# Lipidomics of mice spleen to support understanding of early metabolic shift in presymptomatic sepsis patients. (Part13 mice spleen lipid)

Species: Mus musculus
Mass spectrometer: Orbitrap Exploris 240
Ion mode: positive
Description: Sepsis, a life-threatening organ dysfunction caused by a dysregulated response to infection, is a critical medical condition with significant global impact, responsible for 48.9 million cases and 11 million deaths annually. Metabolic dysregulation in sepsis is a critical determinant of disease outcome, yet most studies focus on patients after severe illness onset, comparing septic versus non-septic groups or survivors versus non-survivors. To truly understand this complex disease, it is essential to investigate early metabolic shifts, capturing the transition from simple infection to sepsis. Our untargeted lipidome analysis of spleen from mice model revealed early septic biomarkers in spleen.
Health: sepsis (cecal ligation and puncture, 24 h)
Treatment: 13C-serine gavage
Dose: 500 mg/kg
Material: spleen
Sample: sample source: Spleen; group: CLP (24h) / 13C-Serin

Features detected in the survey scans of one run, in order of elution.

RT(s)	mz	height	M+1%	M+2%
796	816.099	5.7e5	-	-
796	438.379	5.1e5	-	-
796	854.626	4.8e5	-	-
796	764.896	4.8e5	-	-
796	780.591	1.6e6	50	-
796	790.583	1.4e6	-	-
796	756.558	1.0e6	-	-
796	772.679	8.1e5	-	-
796	761.560	8.1e5	-	-
796	805.096	7.7e5	-	-
796	1161.232	7.5e5	-	-
796	823.356	7.0e5	-	-
796	696.650	5.4e5	-	-
796	783.910	5.1e5	143	-
796	828.734	5.0e5	-	-
796	767.066	4.4e5	-	-
796	1140.339	3.5e5	-	-
797	799.669	2.0e6	63	-
797	828.609	9.9e5	-	-
797	739.551	7.9e5	68	-
797	797.838	7.8e5	-	-
797	834.614	7.8e5	-	-
797	796.214	6.9e5	-	-
797	767.898	5.9e5	-	-
797	843.742	5.8e5	-	-
797	777.573	1.2e6	-	-
797	798.593	9.5e5	-	-
797	389.397	8.8e5	-	-
797	792.460	8.1e5	-	-
797	832.486	7.8e5	-	-
797	790.701	7.5e5	-	-
797	811.602	6.9e5	-	-
797	764.675	6.5e5	-	-
797	854.503	6.0e5	-	-
797	779.130	5.8e5	98	-
797	839.742	4.8e5	-	-
797	753.221	4.5e5	-	-
797	1154.852	4.3e5	-	-
798	813.685	2.2e6	51	-
798	773.654	1.6e6	45	-
798	796.585	1.4e6	-	-
798	1296.343	1.3e6	116	-
798	822.602	1.2e6	-	-
798	819.724	9.8e5	-	-
798	1222.326	9.7e5	117	-
798	759.563	7.7e5	-	-
798	850.749	7.0e5	-	-
798	832.361	6.9e5	-	-
798	839.617	6.7e5	-	-
798	803.477	6.5e5	-	-
798	827.610	6.4e5	-	-
798	803.093	6.0e5	-	-
798	795.257	6.0e5	179	-
798	830.485	5.9e5	-	-
798	837.867	5.9e5	-	-
798	815.975	5.8e5	-	-
798	801.465	5.5e5	-	-
798	1155.106	5.5e5	-	-
798	812.348	5.3e5	-	-
798	771.235	5.1e5	-	-
798	850.872	5.0e5	-	-
798	787.357	4.7e5	-	-
798	861.758	4.6e5	-	-
798	762.895	4.6e5	-	-
798	748.440	4.5e5	-	-
798	876.143	4.5e5	-	-
798	799.466	4.3e5	-	-
798	803.215	4.2e5	-	-
799	808.666	2.6e6	64	23
799	830.650	2.1e6	57	-
799	772.582	1.2e6	-	-
799	776.617	1.1e6	55	-
799	1114.337	1.0e6	-	-
799	819.604	9.9e5	-	-
799	793.584	8.8e5	-	-
799	825.107	8.8e5	-	-
799	723.533	8.5e5	-	-
799	779.243	7.8e5	-	-
799	888.652	6.9e5	-	-
799	793.697	6.7e5	-	-
799	775.908	6.6e5	-	-
799	771.013	5.9e5	-	-
799	769.457	5.8e5	-	-
799	764.783	5.6e5	-	-
799	785.914	5.6e5	-	-
799	848.621	5.4e5	-	-
799	759.672	5.4e5	-	-
799	939.097	5.2e5	-	-
799	782.465	4.7e5	-	-
799	839.493	3.6e5	-	-
799	785.580	9.8e5	-	-
799	846.624	8.8e5	-	-
799	788.915	7.7e5	-	-
799	852.254	6.3e5	-	-
799	950.908	6.0e5	-	-
799	826.860	5.9e5	-	-
799	796.920	5.4e5	-	-
799	800.145	5.4e5	-	-
799	861.507	5.3e5	-	-
799	881.650	5.2e5	-	-
799	806.716	5.2e5	-	-
799	795.141	5.2e5	80	-
799	808.261	4.8e5	-	-
799	784.955	4.8e5	-	-
799	792.028	4.7e5	-	-
799	939.300	4.6e5	-	-
799	1118.223	4.5e5	112	-
799	789.024	4.2e5	-	-
799	798.478	4.1e5	-	-
799	839.368	3.3e5	-	-
800	819.483	7.2e5	-	-
800	1311.252	5.7e5	90	-
800	825.656	5.2e5	-	-
800	874.672	4.9e5	-	-
800	795.029	4.7e5	-	-
800	800.036	4.4e5	-	-
800	787.136	4.4e5	-	-
800	842.996	3.9e5	-	-
800	962.316	3.9e5	-	-
800	1179.196	3.4e5	-	-
800	813.155	3.2e5	-	-
801	982.257	7.6e5	90	-
801	804.931	5.5e5	-	-
801	809.595	5.4e5	-	-
801	815.852	5.2e5	-	-
801	780.686	4.8e5	-	-
801	780.467	3.8e5	-	-
801	786.913	3.6e5	153	-
801	793.363	3.4e5	-	-
801	610.540	1.8e6	38	-
801	644.598	1.2e6	50	-
801	626.514	7.0e5	-	-
801	666.580	6.9e5	-	-
801	834.117	6.4e5	-	-
801	775.574	6.1e5	-	-
801	797.715	5.5e5	-	-
801	775.686	5.3e5	-	-
801	803.372	5.0e5	-	-
801	950.705	4.9e5	-	-
801	570.547	4.8e5	-	-
801	746.559	4.6e5	-	-
801	799.923	4.4e5	-	-
801	832.114	4.3e5	-	-
801	782.244	4.3e5	-	-
801	785.463	4.1e5	-	-
801	974.326	3.4e5	-	-
801	962.115	3.3e5	-	-
801	849.660	3.1e5	-	-
802	605.585	1.1e6	-	-
802	833.612	7.1e5	102	-
802	937.269	6.9e5	83	-
802	985.731	6.5e5	-	-
802	974.125	4.9e5	-	-
802	1310.251	4.8e5	-	-
802	814.269	4.5e5	141	-
802	1227.659	4.2e5	-	-
802	1313.249	3.6e5	-	-
802	881.263	3.6e5	-	-
802	587.549	3.0e5	-	-
803	565.567	1.5e6	47	-
803	892.298	1.4e6	84	67
803	638.656	1.4e6	51	-
803	965.303	8.4e5	-	-
803	964.301	8.3e5	-	-
803	936.266	7.0e5	-	-
803	783.693	6.7e5	-	-
803	824.277	6.2e5	79	-
803	788.692	6.1e5	-	-
803	1255.189	5.9e5	-	-
803	973.923	5.0e5	-	-
803	997.140	4.9e5	-	-
803	1213.149	4.6e5	-	-
803	1227.404	4.6e5	-	-
803	1133.274	8.2e5	-	-
803	1256.187	8.0e5	74	-
803	1132.274	6.8e5	-	-
803	828.652	6.1e5	60	-
803	844.647	5.5e5	-	-
803	853.630	4.7e5	-	-
803	1254.190	4.6e5	-	-
803	1241.917	2.9e5	-	-
804	759.223	3.2e6	75	31
804	802.631	1.4e6	52	-
804	1008.747	6.5e5	-	-
804	1237.263	6.4e5	-	-
804	1020.559	4.3e5	-	-
804	807.601	4.2e5	-	-
804	915.678	4.1e5	-	-
804	804.489	4.1e5	-	-
805	1050.153	2.8e6	104	63
805	1049.155	2.2e6	-	-
805	1067.132	1.9e6	66	39
805	802.573	1.2e6	52	-
805	1027.180	1.1e6	101	86
805	798.257	5.9e5	-	-
805	1256.427	4.5e5	-	-
805	840.649	4.4e5	-	-
805	794.314	4.3e5	-	-
805	997.341	4.3e5	-	-
805	1099.217	4.0e5	-	-
